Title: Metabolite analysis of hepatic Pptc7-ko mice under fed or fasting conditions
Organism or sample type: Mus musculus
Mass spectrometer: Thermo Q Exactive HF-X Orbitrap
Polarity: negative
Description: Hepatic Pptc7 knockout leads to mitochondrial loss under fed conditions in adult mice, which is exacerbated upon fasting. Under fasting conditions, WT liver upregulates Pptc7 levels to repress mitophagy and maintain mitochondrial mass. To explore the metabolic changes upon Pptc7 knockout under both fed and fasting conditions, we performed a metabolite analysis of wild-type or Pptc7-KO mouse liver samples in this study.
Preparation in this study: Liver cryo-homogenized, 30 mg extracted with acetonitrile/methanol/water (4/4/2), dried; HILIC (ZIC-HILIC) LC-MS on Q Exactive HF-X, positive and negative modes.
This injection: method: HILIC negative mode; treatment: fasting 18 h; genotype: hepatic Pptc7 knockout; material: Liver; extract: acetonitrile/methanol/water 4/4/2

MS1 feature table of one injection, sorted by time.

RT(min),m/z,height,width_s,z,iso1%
2.25,112.987,2.9e6,38,-,-
2.25,111.008,2.4e6,24,-,-
2.25,352.858,2.3e6,11,1,25
2.25,294.942,2.3e6,10,-,-
2.25,742.539,2.1e6,17,1,46
2.25,326.056,2.1e6,10,-,-
2.25,572.805,1.8e6,19,-,-
2.25,512.838,1.8e6,22,-,-
2.25,533.186,1.6e6,5,-,-
2.25,71.013,1.5e6,46,-,-
2.25,392.851,1.5e6,42,1,31
2.25,452.817,1.4e6,20,1,31
2.25,232.694,1.3e6,15,-,-
2.25,440.105,1.2e6,16,-,-
2.25,279.233,1.1e6,48,1,23
2.25,377.197,1.1e6,27,-,-
2.25,295.887,9.1e5,17,-,-
2.25,83.024,7.6e5,21,-,-
2.25,463.999,7.6e5,8,-,-
2.25,192.066,7.4e5,9,-,-
2.25,85.028,7.2e5,18,-,-
2.25,571.289,7.1e5,11,-,-
2.25,143.107,6.8e5,11,-,-
2.25,380.216,6.6e5,15,-,-
2.25,125.023,6.6e5,15,-,-
2.25,541.978,6.5e5,5,-,-
2.25,251.078,6.1e5,21,-,-
2.25,310.546,6.0e5,9,-,-
2.25,574.804,5.7e5,14,-,-
2.26,494.828,2.0e6,22,1,30
2.28,185.012,2.0e6,20,-,-
2.31,155.946,1.2e6,19,-,-
2.31,516.810,8.9e5,24,-,-
2.31,513.838,5.9e5,20,-,-
2.31,135.970,3.1e6,28,-,-
2.31,314.873,2.0e6,53,-,-
2.31,254.906,1.5e6,40,-,-
2.31,396.930,1.3e6,18,-,-
2.31,456.843,7.3e5,32,-,-
2.31,234.976,5.6e5,23,-,-
2.32,173.957,5.3e6,23,1,14
2.32,332.884,1.8e6,38,1,28
2.33,174.954,3.2e6,25,-,-
2.33,392.905,1.9e6,51,1,27
2.34,124.006,2.1e6,6,-,-
2.34,146.907,7.5e5,13,-,-
2.35,172.810,5.8e5,18,-,-
2.37,140.009,2.0e6,10,-,-
2.37,97.003,6.5e5,10,-,-
2.37,112.014,5.9e5,13,-,-
2.38,147.029,2.2e6,9,-,-
2.38,276.943,6.6e5,18,-,-
2.38,374.948,5.8e5,14,-,-
2.39,315.927,1.5e6,37,-,-
2.39,316.924,9.3e5,26,-,-
2.40,142.014,8.5e5,35,-,-
2.41,474.853,1.6e6,25,1,28
2.41,336.909,1.5e6,23,1,17
2.41,485.327,9.3e5,8,1,31
2.41,534.820,7.5e5,25,1,33
2.41,156.943,6.9e5,23,-,-
2.42,309.095,3.7e6,24,1,12
2.42,135.043,1.6e6,21,-,-
2.42,114.935,1.3e6,7,-,-
2.42,375.894,1.3e6,20,-,-
2.42,226.144,7.8e5,9,-,-
2.42,522.329,7.2e5,24,-,-
2.42,396.876,7.0e5,28,-,-
2.42,330.901,6.7e5,17,-,-
2.42,550.361,5.6e5,23,-,-
2.43,254.961,3.5e6,37,-,-
2.43,414.887,1.6e6,25,1,22
2.43,229.035,9.6e5,26,-,-
2.43,594.787,7.9e5,24,-,-
2.43,376.890,7.6e5,21,-,-
2.43,178.071,6.1e5,21,-,-
2.43,336.964,5.9e5,11,-,-
2.43,295.042,5.6e5,22,-,-
2.44,228.160,5.9e5,12,-,-
2.45,107.035,1.2e6,20,-,-
2.48,516.281,1.8e6,9,-,-
2.48,171.042,7.1e5,9,-,-
2.50,384.152,2.4e6,10,-,-
2.50,114.935,1.4e6,4,-,-
2.51,117.136,6.2e5,4,-,-
2.52,116.024,1.6e6,128,-,-
2.52,303.070,7.3e5,11,-,-
2.53,114.935,1.4e6,3,-,-
2.54,304.063,2.1e6,11,1,12
2.54,91.029,9.9e5,10,-,-
2.55,99.008,2.1e6,6,-,-
2.55,370.100,7.4e5,7,-,-
2.56,124.001,2.0e6,76,-,-
2.56,124.970,1.3e6,59,-,-
2.56,123.901,8.7e5,46,-,-
2.57,116.972,8.2e5,17,-,-
2.57,112.998,5.9e5,12,-,-
2.59,118.058,2.8e6,17,-,-
2.60,237.033,5.5e5,16,-,-
2.61,119.946,1.2e6,21,-,-
2.61,210.931,8.1e5,13,-,-
2.62,208.934,2.0e6,24,-,-
2.62,114.935,1.4e6,5,-,-
2.62,286.912,6.4e5,11,-,-
2.65,361.202,3.2e6,19,-,-
2.67,118.058,2.9e6,7,-,-
2.67,114.935,1.3e6,3,-,-
2.68,116.928,2.2e6,16,-,-
2.68,291.021,9.4e5,23,-,-
2.68,123.978,6.6e5,50,-,-
2.69,199.058,1.7e6,20,-,-
2.69,285.207,6.5e5,13,-,-
2.70,202.033,1.9e6,19,-,-
2.70,91.029,8.5e5,3,-,-
2.71,500.268,1.2e6,25,-,-
2.71,362.205,8.5e5,18,-,-
2.71,556.276,6.4e5,26,-,-
2.72,140.985,1.8e6,24,-,-
2.74,116.024,1.5e6,3,-,-
2.74,244.897,1.3e6,33,-,-
2.75,91.029,8.8e5,3,-,-
2.75,186.113,7.7e5,11,-,-
2.77,116.928,2.6e6,3,-,-
2.78,79.956,1.2e6,60,-,-
2.79,136.006,3.8e6,20,-,-
2.80,555.273,2.1e6,20,-,-
2.83,116.927,2.5e6,3,-,-
2.86,276.969,1.1e6,25,-,-
2.88,85.003,1.9e6,25,-,-
2.89,267.160,1.5e6,16,1,16
2.89,91.029,9.6e5,14,-,-
2.90,135.970,2.5e6,3,-,-
2.90,87.008,1.5e6,23,-,-
2.90,128.017,8.2e5,42,-,-
2.90,253.144,6.6e5,17,-,-
2.90,597.246,6.2e5,27,-,-
2.91,514.265,2.7e6,11,-,-
2.92,92.024,1.5e6,6,-,-
2.93,84.950,3.3e6,162,-,-
2.93,114.935,1.4e6,222,-,-
2.96,385.223,1.5e6,28,-,-
2.96,509.289,1.0e6,16,1,27
2.96,513.013,6.3e5,8,-,-
2.98,594.272,5.0e6,28,1,31
2.98,85.003,1.8e6,12,-,-
2.98,200.129,1.7e6,26,1,15
2.98,93.008,1.3e6,70,-,-
2.98,157.012,1.0e6,15,-,-
2.98,507.273,1.9e6,17,1,27
2.98,515.268,1.3e6,23,1,45
2.98,670.289,1.0e6,15,-,-
2.98,510.253,7.0e5,33,-,-
2.98,886.553,6.9e5,21,1,42
3.06,175.024,5.7e5,20,-,-
3.08,347.073,3.1e6,12,1,12
3.11,119.975,3.4e6,6,-,-
3.11,135.970,2.7e6,4,-,-
3.12,885.550,1.3e6,55,-,-
3.12,134.928,7.9e5,7,-,-
3.14,135.131,8.0e5,6,-,-
3.15,112.039,1.2e6,8,-,-
3.15,91.029,9.7e5,12,-,-
3.16,115.039,1.7e6,13,-,-
3.17,136.027,1.6e6,16,-,-
3.18,371.207,6.4e5,32,-,-
3.20,308.996,6.5e5,24,-,-
3.21,217.034,3.4e6,24,1,9
3.21,220.008,2.6e6,23,1,7
3.21,293.051,2.4e6,20,1,10
3.21,401.082,1.8e6,14,1,18
3.21,299.037,9.8e5,24,-,-
3.21,483.086,7.2e5,12,-,-
3.22,136.027,1.7e6,7,-,-
3.24,92.024,3.8e6,22,-,-
3.26,135.001,6.0e5,12,-,-
3.29,91.029,8.6e5,4,-,-
3.29,407.068,8.2e5,16,-,-
3.29,281.036,8.2e5,29,-,-
3.29,365.233,6.7e5,55,-,-
3.31,208.028,3.7e6,32,-,-
3.31,119.975,3.4e6,56,-,-
3.31,487.131,2.8e6,9,1,20
3.31,135.970,2.8e6,13,-,-
3.31,279.039,2.6e6,30,-,-
3.31,210.044,1.6e6,40,-,-
3.31,333.094,9.4e5,20,-,-
3.31,509.113,9.2e5,14,-,-
3.31,361.125,7.0e5,24,-,-
3.31,462.955,5.5e5,16,-,-
3.32,381.006,5.5e6,21,1,17
3.32,110.024,4.4e6,21,1,6
3.32,111.019,3.1e6,27,1,5
3.32,331.078,1.8e6,13,1,15
3.32,303.029,1.0e6,19,-,-
3.32,328.039,6.4e5,21,-,-
3.32,122.024,5.5e5,11,-,-
3.33,152.034,1.2e6,21,-,-
3.34,116.927,4.1e6,124,-,-
3.34,82.029,1.2e6,24,-,-
3.34,326.069,8.4e5,21,-,-
3.34,308.062,8.0e5,23,-,-
3.34,242.817,6.2e5,6,-,-
3.34,244.059,5.9e5,15,-,-
3.34,200.056,1.8e6,22,1,12
3.35,347.047,6.6e5,21,-,-
3.36,347.109,1.0e6,14,-,-
3.36,458.983,7.3e5,21,-,-
3.37,140.034,1.1e6,19,-,-
3.37,124.006,7.3e5,32,-,-
3.38,168.033,1.8e6,18,-,-
3.41,91.029,1.0e6,11,-,-
3.42,85.999,9.9e5,329,-,-
3.43,245.077,2.2e6,15,-,-
3.43,116.024,1.7e6,37,-,-
3.44,135.970,2.5e6,3,-,-
3.44,264.000,6.7e5,17,-,-
3.44,253.092,6.2e5,12,-,-
3.48,88.011,5.8e5,29,-,-
3.50,313.931,1.0e6,45,-,-
3.50,171.986,6.8e5,22,-,-
3.51,169.011,6.9e5,28,-,-
3.51,186.113,5.5e5,28,-,-
3.54,124.001,1.9e6,9,-,-
3.54,305.023,1.2e6,56,-,-
3.54,197.042,7.5e5,30,-,-
3.54,337.236,6.9e5,71,-,-
3.55,115.039,4.1e6,30,1,6
3.55,135.970,2.7e6,28,-,-
3.55,112.051,1.9e6,18,1,7
3.55,91.029,9.7e5,12,-,-
3.55,146.850,8.7e5,10,-,-
3.55,140.908,7.7e5,10,-,-
3.55,168.015,7.5e5,11,-,-
3.55,154.876,6.6e5,17,-,-
3.55,375.131,5.8e5,14,-,-
3.55,232.694,5.8e5,10,-,-
3.58,255.088,9.5e5,16,1,15
3.58,594.787,5.8e5,67,1,48
3.60,235.953,3.2e6,110,-,-
3.60,572.805,8.7e5,49,-,-
3.60,470.828,6.0e5,38,1,30
3.65,104.042,1.0e6,15,-,-
3.65,164.057,9.9e5,22,-,-
3.74,124.001,2.0e6,31,-,-
3.74,131.070,1.8e6,33,-,-
3.74,91.029,9.8e5,6,-,-
3.75,112.039,4.3e6,24,1,6
3.75,251.078,7.5e5,24,-,-
3.76,194.988,6.0e5,109,-,-
3.80,131.070,1.5e6,9,-,-
3.80,91.029,9.5e5,4,-,-
3.82,137.035,8.4e5,32,-,-
3.82,257.175,6.7e5,20,-,-
3.86,150.993,7.4e5,7,-,-
3.88,116.024,1.7e6,22,-,-
3.90,214.021,4.0e6,26,-,-
3.90,152.023,2.6e6,25,-,-
3.90,150.905,1.8e6,11,-,-
3.90,516.282,1.7e6,5,-,-
3.90,117.045,1.5e6,12,1,8
3.90,210.103,1.2e6,12,-,-
3.90,151.144,1.0e6,7,-,-
3.90,153.029,7.2e5,24,-,-
3.91,108.019,2.2e6,14,-,-
3.91,516.288,2.2e6,49,-,-
3.91,151.058,8.6e5,5,-,-
3.91,303.059,6.3e5,21,-,-
3.91,151.148,5.6e5,11,-,-
3.92,91.029,8.4e5,6,-,-
3.92,206.082,7.4e5,59,-,-
3.94,140.985,1.2e6,4,-,-
3.98,91.029,9.6e5,5,-,-
3.98,407.280,5.9e5,18,1,34
3.99,150.905,1.6e6,3,-,-
3.99,151.144,1.1e6,3,-,-
4.00,111.008,1.0e6,16,-,-
4.06,129.018,2.0e6,13,-,-
4.09,108.019,2.3e6,11,1,6
4.10,135.970,2.5e6,30,-,-
4.10,129.018,2.0e6,2,-,-
4.10,131.070,1.7e6,16,-,-
4.10,91.029,1.1e6,10,-,-
4.11,103.058,5.7e5,15,-,-
4.11,111.008,1.3e6,6,-,-
4.15,119.975,2.7e6,14,-,-
4.16,134.046,1.4e6,24,-,-
4.18,115.039,1.9e6,7,-,-
4.19,116.024,1.6e6,3,-,-
4.21,103.020,7.9e5,8,-,-
4.24,91.029,1.0e6,6,-,-
4.25,103.058,9.7e5,13,-,-
4.25,138.055,9.0e5,51,-,-
4.27,112.039,1.6e6,49,-,-
4.30,115.039,1.8e6,22,-,-
4.31,85.003,1.8e6,13,-,-
4.34,244.897,1.1e6,30,-,-
4.34,329.190,1.1e6,55,-,-
4.34,102.984,5.8e5,8,-,-
4.37,103.106,1.5e6,2,-,-
4.37,105.043,1.5e6,5,-,-
4.37,91.029,9.6e5,6,-,-
4.37,517.283,7.0e5,33,-,-
4.38,597.290,5.5e5,47,-,-
4.42,208.028,7.0e5,27,-,-
4.44,103.019,1.3e6,5,-,-
4.44,93.008,1.2e6,8,-,-
4.45,78.918,4.1e6,4,-,-
4.45,85.003,1.8e6,8,-,-
4.46,119.975,2.6e6,4,-,-
4.46,103.108,1.4e6,3,-,-
4.47,135.970,2.6e6,9,-,-
4.47,165.018,1.6e6,50,-,-
4.47,101.023,1.5e6,34,-,-
4.47,103.058,1.4e6,11,-,-
4.48,105.043,1.5e6,8,-,-
4.48,640.314,9.0e5,25,-,-
4.48,354.982,6.9e5,46,-,-
4.51,116.024,1.7e6,52,-,-
4.51,87.044,1.1e6,48,-,-
4.53,101.023,1.5e6,55,-,-
4.54,103.020,1.3e6,7,-,-
4.56,298.987,6.4e5,55,-,-
4.57,102.971,2.4e6,4,-,-
4.57,103.108,1.3e6,3,-,-
4.57,131.034,8.0e5,52,-,-
4.57,162.041,6.1e5,29,-,-
4.58,277.005,4.7e6,63,-,-
4.58,199.027,2.8e6,60,-,-
4.58,230.072,9.7e5,38,-,-
4.58,135.970,2.2e6,7,-,-
4.59,103.106,2.4e6,4,-,-
4.59,358.954,2.3e6,47,-,-
4.59,85.003,1.6e6,9,-,-
4.64,119.975,2.4e6,18,-,-
4.64,117.055,1.2e6,21,-,-
4.64,120.995,6.6e5,46,-,-
4.65,91.029,9.3e5,10,-,-
4.65,163.006,5.9e5,63,-,-
4.69,102.971,2.5e6,15,-,-
4.71,418.922,7.3e5,38,-,-
4.74,91.029,9.8e5,6,-,-
4.75,103.020,1.2e6,12,-,-
4.75,296.070,9.9e5,45,-,-
4.75,273.947,8.3e5,15,-,-
4.77,254.933,2.7e6,20,-,-
4.77,252.935,2.6e6,21,-,-
4.77,105.043,1.7e6,23,-,-
4.77,165.894,1.4e6,19,-,-
4.77,163.896,1.2e6,23,-,-
4.78,203.049,7.9e5,20,-,-
4.78,255.012,7.1e5,49,-,-
4.81,103.059,1.3e6,13,-,-
4.81,91.029,9.0e5,8,-,-
4.81,169.849,6.6e5,30,-,-
4.82,135.970,2.2e6,11,-,-
4.82,347.025,1.2e6,30,-,-
4.82,228.993,7.7e5,149,-,-
4.83,277.056,3.7e6,48,-,-
4.84,186.046,6.8e5,57,-,-
4.84,103.058,1.2e6,9,-,-
4.84,78.872,6.0e5,15,-,-
4.85,80.868,7.2e5,15,-,-
4.88,135.970,2.3e6,2,-,-
4.88,119.975,2.3e6,12,-,-
4.88,124.987,6.1e5,50,-,-
4.89,233.030,2.6e6,169,-,-
4.90,85.003,1.8e6,14,-,-
4.93,208.064,9.1e5,22,-,-
4.95,99.008,5.5e6,72,-,-
4.95,71.013,3.3e6,59,-,-
4.95,116.927,3.1e6,3,-,-
4.95,135.970,2.2e6,7,-,-
4.95,145.013,1.5e6,69,-,-
4.95,85.028,1.4e6,52,-,-
4.97,85.003,1.8e6,4,-,-
4.98,112.987,4.2e6,67,-,-
4.98,312.112,1.5e6,22,1,15
4.98,167.016,6.9e5,9,-,-
4.99,79.956,9.1e5,4,-,-
5.00,91.029,9.0e5,6,-,-
5.00,174.011,6.9e5,47,-,-
5.01,116.927,3.0e6,5,-,-
5.02,167.016,7.7e5,4,-,-
5.04,79.956,9.6e5,4,-,-
5.04,165.977,5.7e5,10,-,-
5.05,87.008,1.4e6,118,-,-
5.07,111.008,4.3e6,94,-,-
5.07,116.927,3.0e6,10,-,-
5.07,83.013,9.5e5,67,-,-
5.07,119.975,2.6e6,6,-,-
5.07,103.106,2.1e6,2,-,-
5.07,102.971,2.0e6,2,-,-
5.07,85.003,1.9e6,5,-,-
5.07,166.154,1.4e6,2,-,-
5.07,93.008,1.3e6,34,-,-
5.07,165.878,1.2e6,2,-,-
5.07,91.029,9.7e5,7,-,-
5.08,292.047,1.3e6,32,-,-
5.12,103.020,9.2e5,11,-,-
5.15,167.016,1.2e6,6,-,-
